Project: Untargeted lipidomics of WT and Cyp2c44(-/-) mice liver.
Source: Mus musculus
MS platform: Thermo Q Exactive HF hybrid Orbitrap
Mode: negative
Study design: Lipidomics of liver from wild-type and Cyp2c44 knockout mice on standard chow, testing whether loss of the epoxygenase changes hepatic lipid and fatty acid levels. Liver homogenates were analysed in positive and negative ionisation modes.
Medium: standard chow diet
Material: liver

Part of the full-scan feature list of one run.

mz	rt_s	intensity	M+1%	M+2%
211.677	558	2.8e5	-	-
1058.753	558	1.8e5	-	-
1083.764	558	1.7e5	-	-
756.592	559	1.3e6	45	-
708.616	559	9.0e5	-	-
1479.283	559	6.9e5	106	-
746.593	559	6.7e5	-	-
1002.753	559	6.3e5	70	-
763.716	559	5.2e5	59	-
830.595	559	4.3e5	43	-
715.698	559	3.7e5	65	-
976.740	559	3.7e5	67	-
782.608	559	3.2e5	-	-
808.623	559	2.6e5	-	-
803.565	559	2.6e5	-	-
919.832	559	1.6e5	-	-
817.803	560	1.4e6	53	17
761.740	560	1.4e6	54	-
1028.770	560	1.3e6	63	-
668.577	560	1.2e6	66	-
757.624	560	1.1e6	-	-
704.620	560	8.8e5	46	-
815.788	560	8.7e5	61	-
733.743	560	8.3e5	52	-
766.540	560	6.8e5	53	-
593.588	560	6.3e5	36	-
915.691	560	6.0e5	-	-
632.594	560	5.9e5	-	-
862.656	560	5.8e5	59	-
845.798	560	5.8e5	-	-
703.697	560	5.6e5	47	28
1018.743	560	5.5e5	74	-
887.845	560	5.0e5	-	-
873.829	560	4.9e5	60	-
889.819	560	3.8e5	69	-
859.816	560	3.8e5	82	-
730.575	560	3.5e5	-	-
903.839	560	3.2e5	83	-
826.564	560	2.7e5	-	-
945.889	560	2.7e5	63	-
777.732	560	2.6e5	-	-
745.709	560	2.5e5	52	-
803.751	560	2.3e5	-	-
832.786	560	2.3e5	-	-
784.626	560	2.3e5	-	-
913.860	560	2.2e5	-	-
642.595	560	2.1e5	-	-
579.573	560	2.0e5	-	-
273.135	560	1.9e5	-	-
871.811	560	1.8e5	55	-
961.885	560	1.7e5	-	-
932.875	560	1.7e5	-	-
714.508	560	1.6e5	-	-
1010.760	560	1.4e5	-	-
901.901	560	1.3e5	-	-
885.708	561	1.2e6	54	-
826.635	561	9.5e5	50	-
833.797	561	7.1e5	58	-
847.813	561	6.2e5	70	-
978.755	561	5.6e5	-	-
861.827	561	4.7e5	56	-
607.605	561	4.5e5	60	-
891.719	561	4.0e5	64	-
1467.284	561	3.8e5	94	-
1493.298	561	2.9e5	-	-
843.820	561	2.1e5	-	-
633.621	561	1.6e5	-	-
777.768	561	1.5e5	-	-
917.855	561	1.4e5	-	-
887.805	561	1.1e5	-	-
849.662	562	7.3e5	59	42
927.679	562	6.7e5	60	-
214.930	562	5.7e5	-	-
215.181	562	2.9e5	-	-
1444.939	562	2.1e5	-	-
774.602	562	1.7e5	-	-
876.684	562	1.1e5	-	-
214.924	563	8.9e5	-	-
829.803	563	5.5e5	51	-
215.174	563	4.7e5	-	-
831.820	563	4.4e5	48	30
1054.785	563	4.1e5	65	-
624.595	563	2.7e5	-	-
728.641	563	1.7e5	-	-
697.171	564	1.1e6	-	-
709.609	564	6.5e5	-	-
718.636	564	3.0e5	-	-
300.965	564	2.9e5	-	-
1481.300	566	1.2e6	-	-
888.850	566	3.5e5	-	-
1393.918	566	2.5e5	99	-
214.969	566	1.9e5	-	-
844.823	566	1.2e5	-	-
734.592	567	1.4e6	36	-
1419.935	567	1.4e6	85	-
670.581	567	1.3e6	45	20
1004.770	567	9.4e5	54	-
1030.786	567	8.9e5	59	24
1443.934	567	2.4e5	-	-
696.639	568	1.4e6	-	-
